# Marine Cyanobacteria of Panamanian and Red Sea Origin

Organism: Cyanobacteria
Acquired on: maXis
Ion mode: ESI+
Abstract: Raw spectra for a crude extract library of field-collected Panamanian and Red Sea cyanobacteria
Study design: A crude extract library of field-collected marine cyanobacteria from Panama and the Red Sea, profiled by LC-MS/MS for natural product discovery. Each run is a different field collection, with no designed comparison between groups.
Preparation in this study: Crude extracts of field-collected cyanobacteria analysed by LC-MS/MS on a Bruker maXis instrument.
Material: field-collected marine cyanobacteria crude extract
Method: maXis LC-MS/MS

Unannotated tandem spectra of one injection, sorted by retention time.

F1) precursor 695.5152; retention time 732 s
228.137	23;
246.148	13;
256.133	38;
274.145	49;
284.132	14;
292.155	20;
302.139	33;
320.150	100;
321.151	19;
394.223	24;
416.204	24;
506.346	30;
507.355	15;
528.326	66;
588.351	50;
640.455	66;
692.455	15;
693.610	29

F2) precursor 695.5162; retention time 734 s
228.139	35;
246.149	15;
256.133	24;
274.144	41;
302.137	25;
320.150	100;
376.210	18;
394.228	15;
416.202	22;
445.259	15;
506.342	26;
528.328	57;
588.349	38;
618.470	15;
640.455	55;
653.314	13;
654.326	13;
693.617	22

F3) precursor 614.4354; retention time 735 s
149.060	3;
161.133	3;
174.132	2;
175.074	3;
177.121	2;
193.085	3;
239.094	5;
351.193	3;
358.205	3;
372.181	3;
390.186	6;
391.194	5;
411.363	2;
502.314	21;
502.401	3;
503.313	8;
559.393	2;
614.438	100

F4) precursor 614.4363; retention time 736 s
239.088	1;
241.067	1;
316.112	1;
335.224	1;
372.180	3;
373.183	1;
390.189	10;
391.192	2;
428.238	1;
429.257	1;
446.251	2;
502.313	24;
503.315	5;
504.320	2;
558.374	1;
611.431	1;
612.514	1;
614.440	100

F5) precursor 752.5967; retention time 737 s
181.050	7;
236.150	17;
271.083	9;
456.371	6;
474.382	26;
475.383	20;
484.399	8;
496.361	7;
502.411	14;
503.407	7;
514.371	11;
734.587	7;
736.608	17;
737.611	17;
748.609	7;
749.515	7;
750.580	9;
752.602	100

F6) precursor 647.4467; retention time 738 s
145.101	1;
191.069	1;
255.083	1;
311.074	2;
316.183	1;
344.188	1;
405.189	6;
423.200	10;
424.203	3;
477.308	1;
517.315	3;
535.324	20;
536.328	9;
537.332	3;
644.484	2;
644.528	1;
645.490	2;
647.452	100

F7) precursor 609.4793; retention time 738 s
121.066	13;
174.126	32;
202.121	35;
204.138	59;
230.120	13;
276.122	54;
294.133	39;
295.140	17;
316.115	13;
350.196	81;
351.193	15;
352.198	15;
390.187	47;
428.238	14;
502.314	100;
606.411	13;
607.425	16;
607.536	15

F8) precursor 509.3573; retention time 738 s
173.126	8;
240.127	8;
250.250	10;
398.239	7;
490.456	5;
506.386	7;
507.320	9;
507.400	15;
507.465	8;
509.361	100

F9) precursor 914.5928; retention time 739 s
293.145	8;
324.121	8;
327.155	8;
347.230	8;
351.109	17;
577.271	8;
580.271	9;
607.246	9;
685.451	8;
742.461	10;
852.581	9;
854.572	8;
855.591	8;
857.617	9;
911.492	17;
911.636	14;
912.522	8;
914.595	100

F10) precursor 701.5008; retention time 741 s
256.134	6;
274.140	11;
302.141	7;
320.149	14;
321.152	6;
375.204	5;
376.207	6;
431.249	10;
459.323	18;
460.316	8;
487.316	7;
488.298	9;
505.330	6;
528.329	9;
589.384	14;
640.454	7;
641.459	9;
701.505	100

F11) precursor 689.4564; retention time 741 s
189.994	9;
236.136	11;
245.184	9;
260.855	8;
263.134	20;
352.283	10;
380.323	12;
411.360	10;
444.803	9;
448.312	9;
577.330	9;
592.472	8;
685.510	14;
686.359	14;
686.465	27;
687.486	14;
687.523	23;
689.464	100

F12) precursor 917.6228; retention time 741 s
259.172	16;
287.091	11;
311.108	11;
333.100	19;
351.106	25;
418.188	12;
614.431	11;
634.436	15;
638.310	15;
639.283	11;
745.479	15;
854.580	22;
855.577	18;
857.623	15;
858.617	11;
914.597	70;
915.603	75;
917.633	100

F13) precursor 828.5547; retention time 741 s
236.142	8;
287.185	10;
340.131	8;
377.126	9;
405.291	9;
434.287	9;
496.354	8;
506.309	8;
549.487	8;
607.110	8;
656.411	23;
695.431	11;
714.416	9;
716.431	12;
768.535	17;
769.539	9;
771.508	8;
828.562	100

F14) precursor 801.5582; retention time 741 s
247.092	16;
287.091	9;
315.081	11;
324.115	8;
351.113	23;
403.270	9;
504.293	9;
521.285	10;
551.368	9;
565.380	9;
633.358	10;
689.432	9;
750.444	10;
797.540	9;
797.619	9;
799.550	37;
799.603	14;
801.567	100

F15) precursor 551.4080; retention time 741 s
298.343	25;
385.417	19;
497.283	16;
548.387	18;
548.466	12;
549.298	12;
549.380	11;
549.428	12;
549.461	23;
551.409	100

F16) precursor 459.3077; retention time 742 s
107.091	2;
139.076	2;
179.033	15;
207.069	2;
221.043	31;
222.052	4;
223.052	1;
244.071	2;
457.302	4;
457.345	4;
459.311	100

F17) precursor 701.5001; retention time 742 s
228.135	10;
256.134	13;
302.134	9;
319.125	10;
320.152	18;
416.210	12;
432.232	8;
459.319	9;
528.318	10;
529.322	8;
589.383	21;
590.379	11;
593.315	9;
640.456	8;
663.390	8;
699.479	10;
699.530	9;
701.503	100

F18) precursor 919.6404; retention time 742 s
287.094	8;
333.102	7;
351.109	13;
553.276	6;
565.254	7;
579.260	8;
633.427	16;
634.440	13;
639.267	7;
744.457	6;
746.487	7;
805.517	7;
857.607	13;
858.622	8;
915.597	15;
916.610	24;
917.627	60;
919.645	100

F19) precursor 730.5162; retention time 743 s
205.086	15;
207.100	19;
233.078	21;
235.101	13;
251.091	14;
279.086	40;
297.098	20;
449.214	21;
474.378	12;
561.339	47;
562.353	14;
618.393	16;
621.363	22;
673.463	60;
674.463	24;
727.518	18;
728.496	34;
730.525	100

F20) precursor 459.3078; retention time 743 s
149.129	3;
153.022	4;
179.034	13;
180.039	3;
191.181	3;
221.044	18;
267.198	3;
445.372	2;
457.315	5;
457.426	2;
459.310	100

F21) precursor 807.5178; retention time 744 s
146.117	12;
265.108	20;
287.144	12;
293.110	14;
305.106	11;
305.175	10;
309.098	13;
311.111	30;
392.170	16;
633.359	14;
691.438	10;
745.485	20;
747.493	19;
747.537	18;
748.516	10;
804.517	12;
805.507	78;
807.523	100

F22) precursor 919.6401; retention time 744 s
261.101	12;
305.098	13;
333.100	12;
351.112	25;
579.260	16;
607.252	10;
633.439	16;
635.426	11;
805.493	21;
855.562	14;
855.605	11;
857.607	21;
858.620	11;
915.604	26;
915.692	11;
916.603	38;
917.632	97;
919.648	100

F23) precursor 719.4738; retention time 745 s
179.143	10;
265.072	9;
282.104	12;
300.113	12;
320.224	13;
348.145	13;
366.225	12;
380.319	14;
506.346	9;
524.358	10;
546.351	10;
607.353	22;
608.345	16;
658.465	17;
663.439	15;
717.497	12;
717.547	14;
719.479	100

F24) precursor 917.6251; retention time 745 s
261.116	8;
305.103	11;
351.108	19;
390.223	9;
418.176	9;
565.248	21;
579.255	8;
633.434	9;
639.280	12;
742.452	22;
743.456	8;
855.573	14;
856.588	16;
857.609	12;
914.596	69;
914.677	26;
915.599	60;
917.629	100

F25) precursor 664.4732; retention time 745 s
137.043	11;
234.148	9;
263.125	10;
278.138	24;
306.133	9;
334.208	13;
381.213	10;
383.239	11;
440.231	17;
441.227	11;
492.322	11;
493.338	9;
510.341	13;
552.351	24;
553.370	12;
661.465	27;
662.479	17;
664.479	100

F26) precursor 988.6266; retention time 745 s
329.139	17;
375.138	15;
387.190	7;
393.158	12;
395.177	9;
404.208	7;
432.206	11;
433.211	11;
506.269	7;
531.242	7;
817.501	7;
927.615	8;
928.635	7;
929.631	10;
985.635	28;
986.624	48;
986.813	7;
988.635	100

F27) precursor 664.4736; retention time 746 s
68.083	7;
234.149	7;
262.134	9;
278.135	11;
317.173	10;
339.283	8;
380.206	19;
383.243	10;
396.228	8;
398.227	15;
440.231	16;
441.239	7;
510.338	9;
551.323	11;
552.355	25;
661.470	15;
662.468	14;
664.477	100

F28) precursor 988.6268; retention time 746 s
185.098	5;
266.192	6;
351.179	6;
357.140	7;
386.203	7;
393.155	6;
396.184	7;
405.196	6;
414.195	7;
421.252	6;
432.200	12;
450.220	7;
488.269	6;
928.592	10;
929.609	7;
985.643	12;
986.625	32;
988.633	100

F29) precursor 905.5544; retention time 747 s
275.138	10;
303.130	10;
321.132	15;
331.119	11;
349.130	32;
350.133	9;
405.193	15;
406.190	17;
423.198	9;
730.453	9;
787.553	10;
842.570	14;
845.540	12;
901.580	21;
901.596	15;
902.597	78;
903.598	56;
905.562	100

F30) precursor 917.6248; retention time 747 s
215.143	8;
351.108	16;
351.339	7;
469.325	7;
522.257	7;
552.273	11;
607.249	10;
608.266	7;
640.271	9;
854.575	9;
855.567	10;
855.616	9;
857.615	11;
858.613	10;
859.626	9;
914.596	59;
915.603	37;
917.629	100

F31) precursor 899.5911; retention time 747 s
332.179	16;
335.215	14;
342.173	18;
349.130	31;
367.138	14;
370.163	19;
388.182	21;
404.180	16;
406.192	33;
608.268	18;
728.434	19;
730.469	18;
839.573	22;
840.561	32;
842.580	28;
843.588	21;
845.535	26;
899.594	100

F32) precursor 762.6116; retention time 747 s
236.148	31;
237.160	10;
474.377	11;
492.335	9;
498.375	18;
500.392	19;
501.393	20;
502.422	9;
535.333	9;
541.314	10;
650.469	13;
705.540	13;
758.559	12;
759.521	18;
759.575	19;
760.503	12;
760.610	10;
762.623	100

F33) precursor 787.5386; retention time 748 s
193.134	7;
277.153	12;
305.154	11;
351.219	7;
379.232	7;
380.231	9;
463.363	7;
571.403	8;
615.392	9;
616.406	10;
705.543	10;
706.546	17;
727.529	46;
728.522	20;
784.199	12;
785.536	9;
785.591	8;
787.545	100

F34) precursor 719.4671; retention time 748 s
95.089	5;
150.097	6;
221.080	10;
267.086	14;
348.140	7;
349.229	6;
434.258	6;
528.364	7;
553.289	6;
607.340	14;
608.341	7;
609.351	19;
663.407	14;
664.407	9;
716.494	6;
717.508	6;
717.583	6;
719.474	100

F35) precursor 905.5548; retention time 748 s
303.120	14;
309.139	11;
321.139	9;
331.123	9;
349.128	43;
350.131	8;
360.183	7;
406.185	10;
531.287	7;
733.412	10;
842.552	12;
843.580	9;
845.539	13;
846.541	15;
902.598	98;
903.597	82;
903.698	8;
905.560	100

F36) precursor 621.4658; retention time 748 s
163.071	5;
207.073	5;
253.068	5;
293.211	8;
310.340	5;
313.275	5;
367.237	6;
511.357	8;
561.416	8;
618.432	5;
618.478	5;
618.551	5;
619.451	17;
619.572	4;
621.467	100

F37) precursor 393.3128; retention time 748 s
149.019	12;
150.029	5;
157.102	4;
159.077	5;
167.031	7;
173.105	7;
175.111	5;
183.114	6;
197.129	4;
199.149	4;
249.163	4;
253.157	7;
254.163	4;
268.182	26;
269.185	9;
335.292	5;
391.188	5;
393.314	100

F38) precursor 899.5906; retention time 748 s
177.071	12;
303.122	9;
342.169	14;
349.129	17;
387.169	10;
388.178	11;
404.197	10;
623.268	13;
787.471	10;
790.474	10;
839.574	27;
840.567	19;
842.576	15;
843.580	9;
845.543	11;
896.587	10;
897.622	17;
899.600	100

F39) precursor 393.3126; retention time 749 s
105.852	5;
145.105	6;
149.019	5;
170.130	5;
198.135	4;
209.133	8;
214.133	6;
215.150	5;
220.131	5;
225.160	4;
241.154	6;
253.157	13;
259.179	4;
267.171	5;
268.184	21;
269.186	12;
391.157	5;
393.315	100

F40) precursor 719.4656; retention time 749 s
181.050	9;
221.082	11;
247.057	10;
267.087	20;
279.155	9;
380.315	16;
381.312	8;
503.311	7;
549.339	9;
605.403	11;
607.346	15;
608.350	7;
609.364	14;
663.401	8;
715.514	12;
716.498	9;
717.505	8;
719.472	100

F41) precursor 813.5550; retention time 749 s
107.077	9;
111.120	12;
162.115	9;
323.120	14;
331.703	9;
332.178	10;
468.291	9;
489.304	9;
641.398	9;
701.441	11;
702.408	11;
703.440	9;
704.437	10;
753.540	11;
757.535	9;
810.633	13;
811.553	9;
813.562	100

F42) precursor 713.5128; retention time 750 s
157.126	7;
221.080	12;
221.165	11;
236.152	8;
273.194	6;
297.104	7;
312.138	7;
364.903	8;
397.220	8;
433.111	8;
498.349	6;
567.338	6;
582.412	8;
623.421	6;
709.322	8;
710.586	13;
711.594	11;
713.517	100

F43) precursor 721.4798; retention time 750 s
181.049	13;
221.079	17;
247.059	13;
265.068	10;
267.087	34;
279.159	7;
285.100	19;
335.221	10;
380.316	8;
549.343	16;
607.342	14;
609.355	10;
661.470	18;
662.475	12;
718.509	8;
719.473	71;
719.633	11;
721.486	100

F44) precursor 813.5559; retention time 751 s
221.076	9;
259.095	9;
287.081	9;
292.127	8;
323.113	14;
429.288	7;
529.290	7;
541.364	8;
701.434	7;
702.448	12;
753.542	19;
754.569	11;
759.510	7;
809.526	13;
809.668	8;
811.544	10;
811.680	9;
813.561	100

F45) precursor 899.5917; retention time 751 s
259.136	32;
314.181	27;
331.120	33;
332.183	36;
349.127	59;
370.171	45;
388.171	35;
405.190	28;
406.187	62;
423.211	32;
623.271	33;
651.411	27;
783.550	30;
839.564	28;
842.576	97;
843.576	36;
897.608	45;
899.597	100

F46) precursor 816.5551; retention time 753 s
259.096	31;
260.098	13;
277.108	22;
283.118	18;
287.090	28;
305.102	68;
323.113	80;
324.117	22;
362.160	18;
644.417	14;
647.372	19;
707.399	13;
756.542	17;
759.499	46;
760.503	17;
813.562	34;
814.556	40;
816.559	100

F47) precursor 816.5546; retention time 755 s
259.096	34;
277.109	19;
283.116	14;
287.093	24;
305.103	69;
323.112	79;
324.116	12;
362.162	26;
379.174	15;
647.372	12;
699.482	16;
756.537	27;
757.543	17;
759.504	43;
760.505	16;
813.560	36;
814.560	35;
816.559	100

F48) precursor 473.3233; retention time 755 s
179.033	10;
189.104	3;
208.039	2;
215.867	2;
221.044	22;
222.047	3;
234.053	2;
310.197	3;
335.328	3;
454.194	2;
470.328	4;
470.368	2;
471.241	2;
471.325	4;
473.327	100

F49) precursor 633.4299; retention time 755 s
167.072	7;
186.123	6;
233.180	5;
239.128	6;
263.218	6;
293.206	6;
409.182	8;
410.186	8;
461.285	4;
521.308	23;
522.313	7;
630.503	4;
631.386	5;
631.443	5;
633.435	100

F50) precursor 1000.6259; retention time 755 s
341.015	6;
395.221	7;
398.196	7;
416.200	7;
426.192	11;
444.204	20;
462.211	10;
463.249	7;
518.260	9;
539.833	6;
830.353	6;
835.565	6;
940.610	14;
941.639	8;
943.633	7;
996.678	9;
997.665	7;
1000.631	100

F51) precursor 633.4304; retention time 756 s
151.081	5;
241.079	5;
289.235	5;
331.190	6;
336.907	5;
409.182	8;
410.188	5;
411.189	4;
465.245	3;
468.269	3;
521.307	20;
522.314	13;
523.321	13;
524.331	6;
562.628	4;
631.333	4;
631.436	7;
633.434	100

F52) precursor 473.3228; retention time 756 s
109.112	3;
153.022	3;
179.033	15;
191.144	4;
221.046	13;
222.050	4;
471.329	7;
471.385	2;
473.324	100

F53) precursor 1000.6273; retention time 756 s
352.178	6;
380.185	8;
398.196	5;
404.208	9;
416.208	8;
426.191	7;
441.249	7;
444.203	9;
445.208	7;
768.465	6;
880.584	5;
940.617	13;
941.631	10;
942.612	8;
943.643	6;
997.665	7;
998.678	6;
1000.634	100

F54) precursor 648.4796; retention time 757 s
163.101	8;
190.122	36;
226.129	12;
258.143	10;
277.166	8;
286.141	31;
287.153	10;
304.157	21;
322.163	24;
332.148	11;
378.224	31;
379.231	11;
406.226	31;
518.350	9;
536.353	8;
645.489	24;
646.486	19;
648.484	100

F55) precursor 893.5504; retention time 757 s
146.117	10;
258.164	8;
302.200	13;
302.708	8;
377.173	10;
388.150	8;
406.183	8;
421.196	9;
421.248	9;
539.242	100;
540.243	42;
541.252	11;
668.446	11;
779.555	8;
889.594	17;
890.554	12;
891.606	12;
893.553	48

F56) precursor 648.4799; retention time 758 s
175.111	9;
188.111	9;
190.124	33;
217.122	12;
226.124	10;
227.102	10;
286.142	34;
287.144	13;
297.095	13;
304.150	9;
322.163	13;
360.214	9;
378.227	18;
406.222	15;
518.344	9;
645.470	28;
646.497	9;
648.484	100

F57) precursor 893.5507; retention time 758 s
101.990	7;
233.172	9;
330.715	8;
443.211	7;
539.242	100;
540.245	45;
541.242	18;
551.368	7;
552.297	8;
565.242	8;
615.256	13;
616.262	7;
619.299	11;
818.578	7;
837.596	8;
890.588	9;
891.623	9;
893.556	87

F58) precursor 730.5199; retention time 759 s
207.102	37;
217.084	22;
233.079	40;
235.097	44;
251.089	19;
261.077	18;
279.086	100;
297.096	33;
353.162	20;
539.356	24;
561.340	54;
618.401	27;
621.360	43;
622.358	21;
673.461	73;
674.465	36;
728.516	33;
730.522	85

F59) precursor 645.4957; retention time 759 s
189.124	19;
190.122	62;
217.123	19;
226.126	37;
245.115	70;
258.149	19;
276.159	34;
286.142	82;
304.152	27;
319.224	45;
322.160	23;
349.277	24;
378.228	81;
406.222	71;
407.213	29;
490.359	27;
642.469	40;
645.501	100

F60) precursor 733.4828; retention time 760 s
207.101	9;
217.084	6;
233.078	4;
235.096	6;
261.076	6;
279.086	25;
280.089	5;
297.097	11;
449.215	4;
561.341	16;
562.341	4;
617.402	3;
621.358	6;
673.463	15;
674.466	10;
730.518	5;
731.519	5;
733.484	100

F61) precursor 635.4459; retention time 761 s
108.078	4;
353.232	3;
354.228	2;
355.213	3;
391.171	3;
409.179	11;
411.204	5;
447.234	3;
466.248	6;
521.309	15;
522.312	3;
523.323	15;
579.387	3;
632.440	4;
633.440	30;
635.448	100

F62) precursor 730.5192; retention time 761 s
207.100	19;
217.085	16;
233.082	21;
235.096	25;
251.091	16;
261.073	16;
279.086	100;
297.094	26;
353.156	16;
561.337	38;
562.340	13;
618.399	18;
621.361	31;
667.532	13;
673.464	38;
674.472	21;
727.519	13;
730.520	47

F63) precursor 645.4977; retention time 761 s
118.124	24;
190.121	85;
227.111	24;
245.118	53;
276.158	30;
286.141	100;
304.151	96;
319.222	33;
322.167	72;
323.167	26;
332.225	20;
378.224	76;
406.223	52;
434.290	31;
462.280	26;
518.346	23;
575.398	24;
645.495	85

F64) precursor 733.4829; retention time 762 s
207.102	4;
217.084	5;
261.077	7;
279.086	21;
280.088	4;
297.097	9;
353.160	5;
449.211	5;
474.379	5;
561.339	13;
562.349	6;
618.398	5;
621.358	5;
673.464	21;
674.465	6;
730.520	6;
731.525	9;
733.487	100

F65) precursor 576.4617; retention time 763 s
105.002	20;
147.120	12;
208.134	4;
209.126	6;
273.195	8;
345.208	7;
354.192	6;
363.217	5;
513.407	4;
531.408	100;
532.410	28;
533.418	12;
573.396	6;
574.430	7

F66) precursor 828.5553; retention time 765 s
118.123	6;
122.095	9;
260.164	7;
277.108	7;
288.160	6;
289.154	7;
302.174	9;
328.151	9;
334.162	20;
374.159	16;
656.409	9;
658.423	8;
659.430	6;
718.448	7;
768.542	13;
769.536	8;
770.549	14;
828.558	100

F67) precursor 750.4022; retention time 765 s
236.145	4;
380.311	3;
406.332	3;
653.318	4;
656.309	3;
688.508	3;
693.341	4;
695.338	3;
697.353	3;
709.379	100;
710.381	60;
711.379	58;
712.379	32;
712.465	3;
713.382	6;
736.603	4;
747.523	7;
748.533	21

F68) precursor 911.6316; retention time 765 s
332.182	34;
360.181	57;
378.193	71;
400.178	51;
415.220	24;
418.186	63;
419.193	28;
477.320	45;
573.401	29;
579.251	24;
684.440	24;
854.573	34;
855.580	62;
856.590	71;
857.597	29;
908.633	36;
909.622	24;
911.636	100

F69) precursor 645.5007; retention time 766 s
188.104	42;
190.123	66;
191.130	38;
211.059	45;
245.115	66;
251.058	29;
286.145	100;
304.154	30;
322.160	69;
363.189	31;
378.224	52;
388.293	36;
434.293	39;
462.280	31;
490.348	43;
536.303	31;
643.487	60;
645.497	80

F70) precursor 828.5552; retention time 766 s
277.105	7;
295.116	6;
328.156	8;
332.152	6;
334.166	18;
335.169	7;
346.166	6;
374.158	17;
375.162	6;
656.412	7;
658.427	6;
659.428	5;
716.432	6;
768.536	11;
769.541	8;
770.548	10;
825.584	6;
828.560	100

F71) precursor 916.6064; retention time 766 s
314.173	6;
321.136	7;
342.173	8;
351.115	5;
360.179	16;
361.185	5;
378.192	10;
418.185	10;
684.434	6;
796.562	5;
854.568	6;
855.591	7;
856.589	10;
857.584	8;
885.542	5;
913.648	8;
914.597	54;
916.609	100

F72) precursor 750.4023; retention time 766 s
474.377	3;
693.344	6;
709.379	100;
710.384	53;
711.382	53;
712.382	21;
713.387	6;
747.504	9;
747.647	2;
748.518	6

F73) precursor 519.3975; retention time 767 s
237.144	9;
294.071	5;
456.322	5;
478.358	3;
516.430	6;
517.289	4;
517.372	13;
519.402	100

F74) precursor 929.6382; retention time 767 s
122.095	10;
349.176	9;
350.160	8;
367.181	8;
479.303	8;
563.366	6;
604.344	6;
648.278	9;
757.492	6;
810.620	7;
847.635	6;
848.641	8;
869.625	25;
870.632	18;
871.632	7;
925.647	7;
927.670	9;
929.643	100
